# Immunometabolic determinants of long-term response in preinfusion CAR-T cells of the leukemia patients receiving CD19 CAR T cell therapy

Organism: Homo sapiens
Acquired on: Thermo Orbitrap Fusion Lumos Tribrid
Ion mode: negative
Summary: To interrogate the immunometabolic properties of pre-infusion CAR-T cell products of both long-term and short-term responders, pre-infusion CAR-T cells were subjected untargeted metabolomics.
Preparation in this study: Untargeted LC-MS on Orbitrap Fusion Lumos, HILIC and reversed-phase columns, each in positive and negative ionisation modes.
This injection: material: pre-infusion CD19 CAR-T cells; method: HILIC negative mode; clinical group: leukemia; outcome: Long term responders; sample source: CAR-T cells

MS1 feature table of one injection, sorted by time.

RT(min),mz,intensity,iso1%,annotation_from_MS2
0.96,202.8096,4.6e5,-,
0.96,201.6860,4.3e5,-,
0.96,202.4761,3.6e5,-,
0.96,201.0713,3.5e5,12,
0.97,255.2329,4.4e6,18,
0.97,327.2329,1.9e6,26,
0.97,279.2329,1.1e6,17,
0.97,309.1531,7.5e5,19,
0.97,323.1686,5.2e5,-,
0.97,301.2173,4.6e5,16,
0.97,295.1373,4.1e5,-,
0.97,202.0993,3.8e5,-,
0.97,431.3014,3.6e5,-,
0.97,80.9743,3.5e5,-,
0.97,72.9931,3.2e5,-,
0.98,112.9857,1.2e7,2,
0.98,473.2179,8.9e5,27,
0.98,213.9635,3.5e5,-,
0.98,277.1839,3.5e5,-,
0.98,288.0764,3.4e5,-,
0.99,165.0409,3.6e5,-,
1.00,116.9286,9.3e6,-,
1.00,117.9287,1.1e6,-,
1.00,297.2433,7.1e5,14,
1.00,138.0196,5.5e5,-,
1.00,114.9341,4.5e5,-,
1.00,195.0450,3.1e5,-,
1.00,118.9269,3.0e5,-,
1.01,299.2590,5.9e5,20,
1.01,269.2121,4.8e5,-,
1.01,75.0087,4.8e5,-,
1.01,144.9599,4.7e5,-,
1.01,249.1527,3.2e5,-,
1.02,293.1757,3.8e6,17,
1.02,236.1053,1.3e6,11,
1.02,221.1545,9.7e5,14,
1.02,271.2277,9.4e5,15,C16H31O3-
1.02,121.0295,8.3e5,16,
1.02,277.1443,7.9e5,-,
1.02,445.1997,6.7e5,23,C21H34O8P-
1.02,401.0408,4.5e5,-,
1.02,171.1026,4.0e5,-,
1.02,135.0451,3.9e5,-,
1.03,242.1761,1.3e6,15,C13H24NO3-
1.03,228.1603,4.9e5,-,
1.03,748.5276,4.1e5,36,
1.03,232.9752,4.0e5,-,
1.03,747.5199,3.9e5,-,
1.03,463.3280,3.1e5,22,
1.04,85.0043,1.8e6,3,C2HN2O2-
1.04,119.0350,6.2e5,6,
1.04,112.9992,4.3e5,-,
1.04,790.5616,4.3e5,51,
1.04,722.5146,3.6e5,47,
1.06,75.0087,6.9e5,-,
1.06,89.0244,4.6e5,-,
1.06,761.5829,4.1e5,53,
1.09,134.0472,1.1e6,-,C5H4N5-
1.09,101.0244,4.0e5,5,
1.10,115.0400,5.4e5,-,C5H7O3-
1.10,134.8947,4.6e5,-,
1.11,290.9686,5.5e5,14,
1.14,100.9336,3.4e6,-,
1.15,132.9234,6.1e5,-,
1.15,130.9442,2.3e6,1,
1.15,115.9207,1.5e6,-,
1.15,141.0169,6.9e5,-,
1.15,101.9337,4.2e5,-,
1.18,116.9285,3.4e6,-,
1.19,94.9807,3.5e5,-,
1.20,155.0017,1.3e6,3,
1.20,119.0170,1.1e6,4,
1.20,87.0087,4.3e5,-,
1.20,179.0381,4.0e5,-,
1.20,263.9397,3.2e5,-,
1.22,248.0799,4.5e5,23,
1.23,155.0018,1.1e6,3,
1.23,232.9246,6.3e5,-,
1.23,82.9541,4.8e5,-,
1.23,196.9946,2.9e5,-,
1.23,116.9285,4.1e6,-,
1.23,135.9452,3.3e6,-,
1.23,256.9610,3.7e5,-,
1.25,121.0295,5.4e5,-,
1.25,117.9287,4.8e5,-,
1.27,202.0900,3.0e5,-,
1.29,112.9857,8.9e6,2,
1.33,202.0644,3.4e5,-,
1.39,135.9453,3.6e6,-,
1.39,110.9759,5.1e5,-,
1.42,161.9136,7.4e5,-,
1.43,171.0121,4.1e5,8,
1.44,248.9731,1.5e6,-,
1.46,134.8947,4.3e5,-,
1.50,155.0018,8.6e5,-,
1.51,146.9660,1.0e6,-,
1.52,83.0251,3.1e5,-,
1.60,115.0400,2.9e5,-,
1.61,134.8947,4.0e5,-,
1.62,116.9286,3.5e6,-,
1.69,75.0087,3.7e5,-,
1.70,112.9857,8.0e6,-,
1.70,116.9285,3.8e6,-,
1.70,134.8947,3.3e5,-,
1.71,202.0644,3.5e5,-,
1.74,202.0900,5.6e5,-,
1.74,132.0762,3.4e5,-,
1.78,119.0170,5.4e5,-,
1.82,87.0088,3.2e5,-,
1.83,133.9918,7.4e5,-,
1.83,132.0762,3.9e5,-,
1.84,75.0087,3.7e5,-,
1.84,115.0400,3.3e5,-,
1.89,83.0251,1.2e6,-,C3H3N2O-
1.90,158.9391,3.9e6,-,
1.90,159.9392,5.0e5,10,
1.91,75.0087,3.8e5,-,
1.91,139.9381,2.9e5,-,
1.92,135.9451,5.2e6,3,
1.99,87.0088,3.0e5,-,
2.03,117.9287,4.5e5,-,
2.04,116.9285,3.9e6,-,
2.04,111.0201,8.5e5,-,
2.04,114.9363,6.3e5,-,
2.05,182.9886,3.6e5,-,C3HF6O2-
2.08,202.0891,3.7e5,-,
2.14,129.0557,4.5e5,7,C6H9O3-
2.14,115.0400,3.2e5,-,
2.15,202.0644,4.6e5,-,
2.17,202.0899,4.4e5,-,
2.18,115.0400,3.2e5,-,
2.19,112.9857,9.5e6,-,
2.19,155.0018,1.1e6,-,
2.19,172.9578,5.4e5,-,
2.19,121.0295,3.7e5,-,
2.20,116.9285,3.8e6,-,
2.22,112.9857,6.6e6,-,
2.23,116.9285,4.0e6,-,
2.25,75.0087,4.1e5,-,
2.26,115.0400,3.3e5,-,
2.31,111.0201,1.9e6,4,C4H3N2O2-
2.36,116.9285,3.5e6,-,
2.39,116.9285,3.4e6,-,
2.39,75.0087,3.7e5,-,
2.40,202.0900,3.5e5,-,
2.40,115.0400,3.1e5,-,
2.50,87.0087,2.9e5,-,
2.52,75.0087,3.9e5,-,
2.52,202.0889,3.0e5,-,
2.53,115.0400,3.1e5,-,
2.54,135.9452,3.7e6,-,
2.55,119.0170,6.8e5,-,
2.56,134.0472,5.5e5,-,Adenine; C5H5N5 [M-H]-
2.56,202.0899,4.0e5,-,
2.57,116.9285,3.3e6,-,
2.59,80.9167,1.1e6,-,
2.59,155.0018,1.0e6,-,
2.59,115.0400,3.2e5,-,
2.60,93.0094,3.0e5,-,
2.62,78.9190,1.1e6,-,
2.63,111.0200,4.4e5,-,
2.66,80.9168,1.4e6,-,
2.68,116.9285,3.4e6,-,
2.68,72.9931,3.0e5,-,
2.69,80.9168,1.6e6,-,
2.69,78.9189,1.5e6,-,
2.69,87.0087,3.3e5,6,
2.71,202.0894,2.9e5,-,
2.75,202.0900,5.2e5,-,
2.75,121.0295,3.4e5,-,
2.78,87.0087,2.9e5,-,
2.83,263.9397,3.2e5,-,
2.85,112.9857,9.7e6,-,
2.85,116.9285,3.3e6,-,
2.85,87.0088,3.1e5,-,
2.87,135.9451,3.1e6,-,
2.91,121.0295,3.2e5,-,
2.92,115.0400,3.8e5,-,
2.95,202.0898,3.8e5,-,
2.96,111.0200,4.8e5,-,
3.02,116.9285,2.9e6,-,
3.04,119.0170,6.5e5,-,
3.04,75.0087,3.8e5,-,
3.06,72.9931,3.0e5,-,
3.08,112.9856,8.7e6,-,
3.08,116.9285,2.7e6,-,
3.08,137.9405,1.3e6,-,
3.08,80.9169,1.2e6,-,
3.08,122.9758,3.1e5,-,C2H3O4S-
3.10,202.0900,4.5e5,-,
3.11,115.0400,3.6e5,-,
3.14,87.0087,3.2e5,-,
3.15,101.0244,4.1e5,-,C4H5O3-
3.16,115.0400,3.5e5,-,
3.16,121.0295,3.1e5,-,
3.29,112.9856,9.2e6,-,
3.29,122.9757,3.8e5,-,C2H3O4S-
3.29,87.0087,3.2e5,-,
3.33,202.0901,4.4e5,-,
3.35,93.0094,3.0e5,-,
